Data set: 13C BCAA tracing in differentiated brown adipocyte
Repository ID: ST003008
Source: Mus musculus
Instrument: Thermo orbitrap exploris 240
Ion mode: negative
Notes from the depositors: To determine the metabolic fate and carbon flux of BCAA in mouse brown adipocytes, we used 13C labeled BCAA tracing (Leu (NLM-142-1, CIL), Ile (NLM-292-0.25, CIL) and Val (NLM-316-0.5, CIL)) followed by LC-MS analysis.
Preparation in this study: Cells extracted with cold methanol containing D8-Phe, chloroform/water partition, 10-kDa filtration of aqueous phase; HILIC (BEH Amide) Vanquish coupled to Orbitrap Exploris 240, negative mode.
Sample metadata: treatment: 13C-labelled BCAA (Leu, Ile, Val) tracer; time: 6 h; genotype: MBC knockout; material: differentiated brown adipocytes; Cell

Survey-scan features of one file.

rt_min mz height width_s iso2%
10.63 159.0094 1.6e5 13 -
10.65 136.9485 8.1e4 36 -
10.66 137.9406 7.9e5 4 -
10.66 179.9889 6.2e5 30 -
10.66 91.0401 5.8e5 9 -
10.66 182.9886 2.5e5 5 -
10.66 94.0047 2.0e5 53 -
10.67 96.9774 4.7e5 9 -
10.67 135.0452 1.4e5 44 -
10.72 154.9474 5.4e5 9 -
10.72 151.0612 4.2e5 28 -
10.72 174.9547 2.7e5 21 -
10.73 139.9382 1.2e5 45 -
10.74 96.9698 4.9e5 45 -
10.76 179.0381 3.1e5 3 -
10.76 98.9668 1.8e5 42 -
10.77 95.9802 7.5e5 21 -
10.80 96.9774 5.1e5 7 -
10.80 85.0295 2.5e5 66 -
10.80 202.0823 1.0e5 6 -
10.81 154.9474 6.0e5 5 -
10.89 96.9774 5.1e5 6 -
10.92 159.0095 2.1e5 17 -
10.98 96.9774 5.4e5 5 -
10.98 179.0381 3.5e5 9 -
11.04 137.9406 5.4e5 7 -
11.04 96.9774 5.0e5 6 -
11.06 95.9802 7.8e5 7 -
11.09 146.9660 6.9e5 7 -
11.10 179.0381 3.6e5 9 -
11.10 156.9985 1.4e5 30 -
11.11 159.0094 2.2e5 8 -
11.13 89.0244 7.1e5 3 -
11.19 179.0381 3.7e5 4 -
11.22 159.0094 2.5e5 7 -
11.22 156.9985 1.4e5 7 -
11.25 96.9774 5.2e5 14 -
11.26 159.0094 2.5e5 3 -
11.28 156.0014 2.2e5 50 -
11.32 179.9889 6.6e5 21 -
11.32 173.9575 5.0e5 54 -
11.33 134.9732 2.9e5 43 -
11.33 176.9837 1.9e5 39 -
11.35 154.9474 6.8e5 48 -
11.36 202.0734 6.5e4 27 -
11.40 179.0381 4.1e5 8 -
11.41 173.9575 4.7e5 4 -
11.41 96.9774 4.7e5 10 -
11.41 117.9287 2.1e5 60 -
11.45 179.0381 3.9e5 18 -
11.50 89.0244 7.8e5 30 -
11.51 96.9774 4.3e5 3 -
11.52 173.9575 4.6e5 6 -
11.56 105.9894 1.9e5 76 -
11.58 94.0047 2.3e5 21 -
11.59 96.9774 3.8e5 6 -
11.62 149.9945 1.9e5 71 -
11.63 117.9287 2.3e5 11 -
11.67 179.9889 7.7e5 21 -
11.69 76.9700 9.1e5 9 -
11.69 89.0244 7.6e5 5 -
11.69 162.9399 2.1e5 34 -
11.70 73.0295 8.2e5 5 -
11.70 95.9802 5.8e5 17 -
11.73 96.9774 4.2e5 12 -
11.82 94.0047 2.6e5 16 -
11.84 76.9700 8.3e5 10 -
11.87 179.0381 3.8e5 10 -
11.87 96.9774 3.4e5 4 -
11.91 89.0244 7.4e5 7 -
11.93 179.9889 7.9e5 16 -
